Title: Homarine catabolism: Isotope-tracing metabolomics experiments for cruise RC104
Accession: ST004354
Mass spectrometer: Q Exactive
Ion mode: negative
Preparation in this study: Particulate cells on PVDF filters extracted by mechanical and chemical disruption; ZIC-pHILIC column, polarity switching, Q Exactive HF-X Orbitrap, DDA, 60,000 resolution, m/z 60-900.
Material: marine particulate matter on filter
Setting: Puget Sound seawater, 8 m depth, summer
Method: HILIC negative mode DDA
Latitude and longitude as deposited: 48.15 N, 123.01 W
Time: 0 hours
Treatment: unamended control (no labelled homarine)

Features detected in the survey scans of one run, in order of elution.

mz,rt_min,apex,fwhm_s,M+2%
275.1247,12.93,2.6e4,13,-
66.0084,12.93,2.5e4,17,-
140.0453,12.93,1.9e4,12,-
165.0771,12.93,1.8e4,15,-
110.0427,12.93,1.8e4,10,-
166.0612,12.93,1.6e4,13,-
146.0348,12.93,1.5e4,16,-
116.0340,12.93,1.4e4,19,-
112.0391,12.93,1.4e4,20,-
139.0501,12.93,1.2e4,20,-
265.9092,12.93,1.1e4,15,-
163.0615,12.96,6.6e4,11,-
130.0398,12.96,5.9e4,9,-
118.0397,12.96,5.5e4,11,-
133.0507,12.96,5.3e4,12,-
171.0665,12.96,5.2e4,9,-
157.0509,12.96,5.2e4,7,-
101.0230,12.96,3.3e4,23,-
173.0823,12.96,3.0e4,19,-
135.0551,12.96,2.2e4,21,-
119.0238,12.96,2.1e4,15,-
89.0131,12.96,2.0e4,9,-
202.0725,12.96,1.8e4,13,-
161.0821,12.96,1.7e4,14,-
190.0724,12.96,1.7e4,27,-
198.0778,12.96,1.6e4,23,-
340.9159,12.96,1.5e4,28,-
91.9797,12.96,1.2e4,10,-
152.9537,12.96,1.1e4,13,-
211.2785,12.98,4.8e4,19,-
121.0281,12.98,2.6e4,8,-
116.0190,12.98,1.7e4,75,-
92.9742,12.98,1.6e4,24,-
157.0106,12.98,1.5e4,8,-
199.9562,12.98,1.4e4,24,-
212.2371,13.00,4.7e4,9,-
131.0350,13.00,4.1e4,4,-
207.9523,13.00,3.4e4,117,-
160.0505,13.00,2.2e4,10,-
116.0241,13.00,2.1e4,34,-
254.9123,13.00,1.5e4,41,-
298.9029,13.00,1.5e4,39,-
110.0234,13.00,1.5e4,21,-
201.0771,13.00,1.3e4,34,-
262.4132,13.00,1.2e4,15,-
272.8991,13.00,1.2e4,10,-
211.9110,13.02,3.2e4,7,-
96.0077,13.02,1.9e4,28,-
262.9011,13.02,1.8e4,39,-
221.1539,13.02,1.7e4,73,-
421.0748,13.02,1.6e4,19,-
206.1621,13.02,1.4e4,64,-
314.8807,13.02,1.4e4,16,-
115.0055,13.02,1.3e4,10,-
231.9674,13.02,1.1e4,7,-
177.0395,13.04,1.7e4,23,-
136.8619,13.04,1.3e4,13,-
275.8908,13.04,1.2e4,19,-
261.9129,13.06,1.4e4,23,-
211.7864,13.06,1.1e4,28,-
220.9158,13.08,1.5e4,19,-
66.0084,13.12,2.0e4,14,-
61.0032,13.12,1.4e4,40,-
166.9514,13.12,1.4e4,14,-
290.9219,13.12,1.2e4,22,-
212.0389,13.12,1.2e4,9,-
273.9248,13.12,1.2e4,21,-
211.2787,13.17,3.9e4,16,-
190.9177,13.17,3.3e4,130,-
230.9667,13.17,2.5e4,63,-
152.0454,13.17,1.5e4,13,-
107.0237,13.18,4.1e4,24,-
138.0661,13.18,3.5e4,6,-
173.9766,13.18,2.6e4,20,-
274.9088,13.18,1.7e4,38,-
94.0284,13.18,1.7e4,23,-
242.9214,13.18,1.7e4,34,-
271.9001,13.18,1.6e4,9,-
306.8996,13.18,1.6e4,12,-
316.8932,13.18,1.6e4,10,-
267.9022,13.18,1.6e4,22,-
322.9180,13.18,1.5e4,37,-
212.9272,13.18,1.5e4,12,-
87.0186,13.18,1.2e4,14,-
84.0271,13.18,1.1e4,10,-
173.0459,13.18,1.1e4,34,-
146.0712,13.21,2.9e4,12,-
333.0589,13.21,2.1e4,11,-
266.9201,13.21,1.6e4,20,-
120.0190,13.21,1.5e4,9,-
175.0238,13.23,6.9e4,19,-
106.9423,13.23,1.6e4,56,-
154.0862,13.23,1.5e4,25,-
203.9281,13.25,1.9e4,17,-
212.1225,13.25,1.7e4,27,-
212.0253,13.27,1.8e4,27,-
164.0818,13.27,1.3e4,12,-
98.0233,13.30,4.2e4,87,-
212.2363,13.30,3.9e4,26,-
238.9480,13.30,3.9e4,20,-
212.0176,13.30,3.8e4,54,-
212.1323,13.30,3.5e4,11,-
114.0183,13.30,2.3e4,12,-
138.0296,13.30,1.7e4,27,-
150.9369,13.30,1.3e4,11,-
253.9016,13.30,1.2e4,6,-
98.0346,13.30,1.2e4,18,-
148.0505,13.31,5.6e4,8,-
121.0282,13.31,4.9e4,14,-
65.0132,13.31,4.7e4,24,-
316.9009,13.31,1.6e4,22,-
212.3612,13.31,1.3e4,14,-
258.9106,13.31,1.1e4,19,-
115.0023,13.34,4.4e4,22,-
180.9571,13.34,4.1e4,98,-
140.0106,13.34,2.7e4,24,-
262.9012,13.34,2.2e4,19,-
220.9438,13.34,2.0e4,16,-
304.8863,13.34,1.2e4,10,-
220.9157,13.34,1.1e4,5,-
103.0023,13.35,7.7e4,29,-
191.9747,13.35,5.7e4,193,-
261.9127,13.35,2.1e4,26,-
112.9842,13.35,2.0e4,23,-
254.9124,13.35,1.5e4,10,-
172.9569,13.35,1.2e4,10,-
82.0046,13.35,1.2e4,12,-
121.0282,13.37,5.0e4,10,-
322.9180,13.37,1.4e4,24,-
184.0065,13.39,1.4e4,16,-
194.9692,13.39,1.2e4,47,-
94.9629,13.41,5.3e4,15,-
157.0104,13.41,1.4e4,31,-
134.0163,13.43,1.7e4,20,-
100.9447,13.43,1.2e4,14,-
144.9743,13.46,3.7e4,64,-
61.0013,13.46,2.4e4,38,-
326.8746,13.46,1.8e4,9,-
262.4132,13.46,1.3e4,18,-
212.1232,13.48,1.8e4,51,-
274.9215,13.48,1.4e4,37,-
140.0453,13.48,1.1e4,15,-
150.9583,13.50,4.5e4,69,-
212.1322,13.50,2.9e4,4,-
356.8936,13.50,1.7e4,109,-
264.9101,13.50,1.6e4,37,-
338.8954,13.50,1.6e4,11,-
273.9248,13.50,1.4e4,18,-
200.9529,13.52,1.3e4,16,-
212.0545,13.53,8.4e4,19,-
61.0364,13.53,2.6e4,46,-
92.9660,13.53,1.9e4,67,-
256.8901,13.53,1.2e4,18,-
105.9881,13.53,1.2e4,11,-
107.0431,13.55,7.6e4,6,-
157.0508,13.55,6.9e4,5,-
159.0665,13.55,5.2e4,8,-
175.0616,13.55,4.8e4,11,-
108.0190,13.55,4.7e4,6,-
90.0084,13.55,4.3e4,10,-
147.0664,13.55,3.5e4,22,-
160.0505,13.55,3.0e4,14,-
144.0554,13.55,3.0e4,10,-
146.0711,13.55,2.5e4,28,-
172.0618,13.55,2.4e4,14,-
187.0616,13.55,1.8e4,27,-
161.0822,13.55,1.7e4,13,-
66.0084,13.55,1.6e4,11,-
135.0663,13.55,1.6e4,7,-
220.9439,13.55,1.6e4,13,-
92.0321,13.55,1.3e4,35,-
280.9051,13.58,2.0e4,73,-
229.9148,13.58,1.1e4,10,-
193.9722,13.60,2.0e4,86,-
212.0938,13.62,8.2e4,7,-
272.9239,13.62,4.5e4,113,-
131.0350,13.62,3.7e4,6,-
117.0908,13.62,1.7e4,71,-
134.8648,13.62,1.7e4,9,-
241.9226,13.65,1.9e4,30,-
300.9235,13.67,1.6e4,95,-
114.9850,13.67,1.3e4,42,-
174.9401,13.69,4.2e4,84,-
274.9087,13.71,1.7e4,14,-
348.8802,13.71,1.4e4,15,-
151.0501,13.71,1.2e4,19,-
61.0167,13.73,6.5e4,4,-
199.9562,13.73,1.4e4,18,-
141.0002,13.75,6.7e4,106,-
76.9967,13.75,1.6e4,58,-
92.9742,13.75,1.5e4,33,-
211.2789,13.77,5.3e4,19,-
245.9134,13.77,2.3e4,12,-
250.9215,13.77,1.1e4,11,-
156.9420,13.78,7.4e4,174,-
94.9629,13.78,4.6e4,45,-
92.0492,13.78,3.4e4,199,-
135.0300,13.78,1.1e4,9,-
71.0125,13.78,1.1e4,17,-
263.9113,13.81,2.3e4,37,-
257.9470,13.81,2.0e4,80,-
138.9132,13.81,1.7e4,93,-
61.9980,13.83,3.4e4,16,-
241.9227,13.83,2.4e4,16,-
212.1231,13.83,1.8e4,24,-
61.0256,13.83,1.7e4,76,-
116.9582,13.83,1.5e4,33,-
131.0350,13.85,6.6e4,6,-
192.9716,13.85,6.4e4,193,-
118.0397,13.85,5.4e4,6,-
198.0777,13.85,1.7e4,26,-
139.0501,13.85,1.6e4,12,-
298.9029,13.85,1.5e4,36,-
132.0190,13.85,1.4e4,11,-
150.0662,13.87,5.6e4,14,-
157.0509,13.87,4.9e4,6,-
171.0666,13.87,4.6e4,16,-
162.0662,13.87,3.1e4,16,-
149.0457,13.87,3.0e4,6,-
189.0772,13.87,2.5e4,11,-
202.0726,13.87,2.4e4,8,-
177.0771,13.87,2.2e4,15,-
119.0238,13.87,1.8e4,37,-
146.0348,13.87,1.8e4,8,-
65.9972,13.87,1.7e4,9,-
138.0297,13.87,1.6e4,9,-
150.0298,13.87,1.6e4,16,-
161.0458,13.87,1.5e4,11,-
140.0453,13.87,1.4e4,29,-
256.8901,13.87,1.3e4,33,-
206.1622,13.87,1.2e4,36,-
133.9435,13.87,1.1e4,30,-
254.9124,13.89,1.6e4,46,-
241.0114,13.89,1.6e4,13,-
199.9375,13.89,1.3e4,23,-
255.9223,13.89,1.2e4,7,-
228.0693,13.91,2.3e4,31,-
109.0757,13.91,1.9e4,32,-
273.9247,13.91,1.5e4,33,-
264.9102,13.93,1.5e4,30,-
157.0107,13.93,1.4e4,27,-
200.9529,13.93,1.3e4,23,-
184.0065,13.93,1.2e4,25,-
264.9426,13.95,2.0e4,133,-
326.8747,13.95,1.5e4,16,-
95.0237,13.97,4.7e4,10,-
288.9577,13.97,1.5e4,39,-
190.0724,13.97,1.4e4,13,-
164.0818,13.97,1.1e4,14,-
356.8685,13.97,1.1e4,8,-
208.9490,13.99,4.1e4,55,-
187.9297,13.99,1.6e4,11,-
87.0186,13.99,1.5e4,43,-
283.8796,13.99,1.4e4,10,-
127.8961,13.99,1.2e4,10,-
256.9462,14.01,4.4e4,125,-
214.9330,14.01,3.7e4,56,-
212.1314,14.01,3.6e4,5,-
142.9619,14.01,3.0e4,53,-
100.0390,14.01,2.8e4,31,-
314.8807,14.01,1.9e4,54,-
188.9534,14.04,3.8e4,119,-
211.2793,14.04,3.3e4,11,-
144.9743,14.04,2.9e4,44,-
110.0427,14.04,1.7e4,53,-
306.8994,14.04,1.2e4,19,-
131.0350,14.06,4.9e4,8,-
159.0665,14.06,4.0e4,22,-
121.0281,14.06,2.3e4,13,-
93.0163,14.06,1.9e4,12,-
168.9802,14.06,1.6e4,15,-
186.0775,14.08,3.6e4,20,-
267.9021,14.08,2.0e4,16,-
119.0601,14.08,1.9e4,15,-
95.9747,14.08,1.3e4,29,-
95.0601,14.08,1.2e4,19,-
141.9652,14.10,2.8e4,21,-
212.0262,14.10,1.7e4,31,-
171.1381,14.10,1.6e4,31,-
264.4118,14.10,1.4e4,54,-
158.9553,14.10,1.3e4,68,-
90.0084,14.12,2.9e4,17,-
146.0963,14.12,1.7e4,182,-
149.0080,14.12,1.4e4,14,-
275.8906,14.12,1.3e4,20,-
161.0822,14.12,1.2e4,23,-
212.0543,14.14,7.8e4,14,-
211.9116,14.14,6.4e4,8,-
212.2359,14.14,3.7e4,14,-
174.9734,14.14,2.8e4,94,-
139.0501,14.14,2.0e4,21,-
290.9219,14.14,1.6e4,47,-
284.2673,14.14,1.5e4,143,-
141.0002,14.15,6.5e4,18,-
149.9615,14.15,5.1e4,141,-
198.9553,14.15,4.3e4,133,-
253.9021,14.15,1.9e4,48,-
262.9116,14.15,1.6e4,18,-
232.9641,14.15,1.2e4,8,-
211.7862,14.15,1.2e4,29,-
340.9158,14.15,1.2e4,16,-
150.9583,14.17,4.4e4,17,-
259.0220,14.17,3.0e4,15,-
274.9444,14.17,1.9e4,82,-
138.0297,14.17,1.6e4,19,-
199.9563,14.17,1.5e4,16,-
257.9208,14.17,1.4e4,8,-
252.9137,14.17,1.3e4,13,-
160.9483,14.17,1.2e4,44,-
131.0350,14.19,5.7e4,7,-
164.9383,14.19,3.9e4,59,-
121.0394,14.19,3.5e4,12,-
177.0772,14.19,2.6e4,9,-
134.0711,14.19,2.5e4,15,-
152.0454,14.19,2.1e4,12,-
113.0343,14.19,1.9e4,19,-
108.0553,14.19,1.9e4,28,-
173.0822,14.19,1.9e4,11,-
161.0458,14.19,1.8e4,20,-
232.9236,14.19,1.5e4,16,-
98.0346,14.19,1.4e4,19,-
122.9663,14.19,1.3e4,35,-
216.0882,14.19,1.3e4,26,-
199.1694,14.19,1.2e4,10,-
165.0771,14.19,1.2e4,19,-
191.0930,14.19,1.1e4,11,-
250.9217,14.19,1.1e4,20,-
121.0506,14.22,7.8e4,23,-
222.9292,14.22,4.6e4,120,-
175.0615,14.22,3.9e4,20,-
111.0186,14.22,3.8e4,12,-
94.9916,14.22,3.7e4,51,-
150.0297,14.22,2.2e4,18,-
202.0725,14.22,1.9e4,21,-
94.0033,14.22,1.9e4,19,-
173.0459,14.22,1.9e4,15,-
116.0340,14.22,1.9e4,13,-
135.0551,14.22,1.8e4,16,-
84.0189,14.22,1.7e4,25,-
94.9124,14.22,1.6e4,38,-
138.0184,14.22,1.5e4,95,-
100.0026,14.22,1.5e4,48,-
133.0395,14.22,1.5e4,20,-
157.9967,14.22,1.4e4,51,-
151.0502,14.22,1.2e4,16,-
185.0824,14.22,1.1e4,16,-
212.1095,14.24,1.2e4,11,-
137.0344,14.26,2.4e4,11,-
94.0284,14.26,1.8e4,48,-
212.1233,14.26,1.7e4,21,-
120.0190,14.26,1.4e4,28,-
211.2783,14.29,4.6e4,16,-
164.0454,14.29,1.4e4,20,-
210.9072,14.32,6.0e4,6,-
252.9206,14.32,3.0e4,5,-
256.8765,14.34,5.1e4,5,-
212.1310,14.37,3.6e4,18,-
88.0390,14.44,7.7e4,27,-
234.8696,14.69,7.3e4,7,-
107.0237,14.74,7.7e4,11,-
74.0234,14.78,6.6e4,11,-
148.1121,14.79,6.8e4,8,-
212.0166,14.79,4.1e4,9,-
123.9008,14.79,3.6e4,14,-
256.2360,14.81,2.7e4,11,-
272.8542,14.82,3.5e4,13,-
238.8782,14.84,3.4e4,17,-
212.1310,14.85,4.4e4,22,-
61.0144,14.87,3.6e4,6,-
120.9365,14.87,2.3e4,9,-
191.0189,14.91,7.7e4,18,-
87.0438,14.91,4.6e4,8,-
61.9981,14.91,4.4e4,6,-
434.8007,14.91,4.0e4,6,-
212.0184,14.95,3.3e4,10,-
192.9092,14.95,2.3e4,11,-
134.8636,14.95,1.5e4,14,-
145.0508,14.97,7.3e4,5,-
176.9316,14.99,5.5e4,32,-
296.8690,14.99,1.8e4,9,-
194.9297,15.02,7.9e4,23,-
196.9275,15.02,2.8e4,17,-
210.9073,15.04,5.2e4,29,-
94.9917,15.04,3.7e4,15,-
132.8666,15.04,2.1e4,31,-
160.9532,15.04,1.3e4,18,-
234.9225,15.06,2.6e4,18,-
242.9040,15.06,1.2e4,8,-
134.8649,15.06,1.2e4,10,-
61.1151,15.08,5.5e4,12,-
211.2791,15.08,4.1e4,19,-
216.0883,15.08,2.1e4,55,-
184.0620,15.08,1.4e4,16,-
107.0367,15.08,1.4e4,11,-
117.0193,15.10,1.7e4,50,-
185.0824,15.10,1.5e4,23,-
110.0234,15.10,1.4e4,28,-
143.9778,15.10,1.1e4,32,-
150.9583,15.13,3.6e4,14,-
96.9834,15.15,1.2e4,11,-
